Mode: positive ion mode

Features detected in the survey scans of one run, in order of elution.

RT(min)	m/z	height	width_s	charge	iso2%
16.55	589.534	2.4e1	2	-	-
16.55	556.580	1.9e1	6	-	-
16.55	716.697	1.7e1	8	-	-
16.55	140.999	1.6e1	5	-	-
16.55	182.969	1.3e1	5	-	-
16.55	787.558	1.3e1	2	-	-
16.56	590.569	4.6e1	8	-	-
16.56	538.534	4.6e1	14	-	-
16.56	552.553	4.5e1	7	-	-
16.56	662.656	3.8e1	9	-	-
16.56	602.564	3.3e1	8	-	-
16.56	642.601	2.4e1	7	-	-
16.56	702.709	2.2e1	5	-	-
16.56	761.554	1.6e1	3	-	-
16.57	660.643	4.1e1	14	-	-
16.57	636.644	3.7e1	10	-	-
16.57	624.639	3.5e1	2	-	-
16.57	707.503	2.2e1	3	-	-
16.57	640.565	2.0e1	6	-	-
16.57	582.596	4.6e1	6	1	-
16.57	549.508	2.4e1	4	-	-
16.57	537.520	2.3e1	6	-	-
16.57	341.269	2.1e1	11	-	-
16.57	535.486	1.8e1	7	-	-
16.57	690.698	1.8e1	3	-	-
16.57	569.579	1.8e1	8	-	-
16.57	718.728	1.7e1	6	-	-
16.57	611.531	1.3e1	6	-	-
16.57	689.662	1.3e1	4	-	-
16.58	618.600	4.9e1	34	-	-
16.58	650.663	3.6e1	9	-	-
16.58	554.574	3.6e1	5	-	-
16.58	413.278	3.1e1	9	-	-
16.58	663.667	2.2e1	8	-	-
16.58	751.523	1.7e1	6	-	-
16.58	506.461	1.5e1	4	-	-
16.58	105.960	1.5e1	5	-	-
16.58	514.523	1.3e1	4	-	-
16.59	508.493	2.3e1	5	-	-
16.59	577.555	2.1e1	3	-	-
16.59	102.082	1.8e1	5	-	-
16.59	651.448	1.6e1	5	-	-
16.60	578.566	5.6e1	9	1	-
16.60	609.433	3.3e1	4	-	-
16.60	522.504	3.2e1	16	-	-
16.60	217.110	2.7e1	18	-	-
16.60	647.627	2.3e1	4	-	-
16.60	601.535	2.1e1	6	-	-
16.60	585.494	1.8e1	3	-	-
16.61	589.543	2.3e1	4	-	-
16.61	487.367	2.1e1	5	-	-
16.62	594.597	5.6e1	23	-	-
16.62	633.609	2.2e1	6	-	-
16.62	698.644	2.0e1	5	-	-
16.62	494.466	1.9e1	7	-	-
16.63	676.666	3.1e1	3	-	-
16.63	548.517	2.5e1	7	-	-
16.63	512.520	2.3e1	5	-	-
16.63	556.481	2.0e1	3	-	-
16.63	401.283	3.0e1	3	-	-
16.63	103.959	2.8e1	38	-	-
16.63	609.607	2.6e1	4	-	-
16.63	371.280	2.5e1	5	-	-
16.63	112.089	2.0e1	6	-	-
16.63	327.246	1.6e1	4	-	-
16.64	634.628	4.7e1	7	-	-
16.64	666.694	2.8e1	8	-	-
16.64	485.376	2.6e1	5	-	-
16.64	533.482	2.1e1	16	-	-
16.64	640.589	1.9e1	5	-	-
16.64	597.618	1.7e1	5	-	-
16.64	484.376	1.7e1	3	-	-
16.65	445.319	3.0e1	3	-	-
16.65	651.653	1.9e1	7	-	-
16.65	665.660	1.6e1	4	-	-
16.65	577.403	1.4e1	5	-	-
16.65	528.555	1.4e1	5	-	-
16.66	660.650	3.0e1	6	-	-
16.66	665.452	2.5e1	3	-	-
16.66	489.335	1.3e1	4	-	-
16.67	415.283	6.1e1	4	-	-
16.67	167.037	5.5e1	3	-	-
16.67	551.533	2.7e1	13	-	-
16.67	642.591	2.1e1	6	-	-
16.67	443.335	2.0e1	4	-	-
16.67	498.500	1.9e1	7	-	-
16.67	603.553	1.9e1	3	-	-
16.67	533.379	1.5e1	4	-	-
16.68	566.563	4.7e1	4	-	-
16.68	539.531	2.3e1	4	-	-
16.68	534.502	2.2e1	6	-	-
16.68	570.482	1.9e1	3	-	-
16.68	938.615	1.8e1	5	-	-
16.68	564.557	4.8e1	4	-	-
16.68	577.546	3.0e1	4	-	-
16.68	663.477	2.9e1	5	-	-
16.68	598.501	1.8e1	4	-	-
16.68	485.389	1.5e1	5	-	-
16.69	566.563	4.7e1	4	-	-
16.69	783.577	4.5e1	4	-	-
